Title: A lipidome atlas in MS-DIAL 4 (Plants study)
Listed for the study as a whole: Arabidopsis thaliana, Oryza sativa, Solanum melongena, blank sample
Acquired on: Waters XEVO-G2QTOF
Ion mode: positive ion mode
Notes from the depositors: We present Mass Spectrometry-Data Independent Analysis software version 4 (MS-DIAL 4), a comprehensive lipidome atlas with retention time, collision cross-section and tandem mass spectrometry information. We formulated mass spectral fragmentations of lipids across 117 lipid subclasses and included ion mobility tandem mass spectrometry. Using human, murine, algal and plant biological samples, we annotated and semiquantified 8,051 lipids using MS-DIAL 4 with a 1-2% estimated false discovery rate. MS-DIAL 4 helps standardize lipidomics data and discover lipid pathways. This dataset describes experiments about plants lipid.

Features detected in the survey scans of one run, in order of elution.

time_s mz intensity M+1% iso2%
349 894.694 7.3e3 47 -
349 887.567 5.1e3 57 -
349 814.631 4.2e3 70 -
350 869.554 3.6e4 60 -
350 842.682 1.8e4 53 16
350 1000.754 5.8e3 61 27
350 505.460 4.3e3 - -
350 690.601 4.2e3 49 57
354 1052.772 4.0e4 69 27
354 1057.725 4.7e3 - -
354 959.622 4.2e3 65 -
356 830.681 3.8e4 59 17
356 684.648 7.5e3 40 -
356 835.641 3.8e3 - -
357 519.293 3.8e3 - -
359 640.584 1.3e4 42 11
359 798.636 1.3e4 52 -
359 692.650 4.6e3 - -
359 696.645 4.6e3 - -
359 605.549 3.4e3 - -
361 857.702 6.5e4 32 7
361 870.691 5.0e3 - -
361 407.367 3.5e3 - -
363 828.644 6.1e4 53 -
363 748.608 3.8e3 49 -
363 588.536 3.6e3 - -
365 519.476 9.1e4 37 -
365 818.685 4.9e4 59 18
365 648.537 3.7e3 - -
365 1029.784 3.0e3 - -
368 871.573 3.1e6 63 19
368 872.460 5.0e4 - -
368 872.929 4.6e4 - -
368 873.904 2.0e4 - -
368 872.669 1.7e4 - -
368 871.896 1.1e4 - -
368 870.563 5.0e3 - -
368 561.486 4.2e3 - -
368 871.134 3.9e3 - -
368 930.636 3.7e3 - -
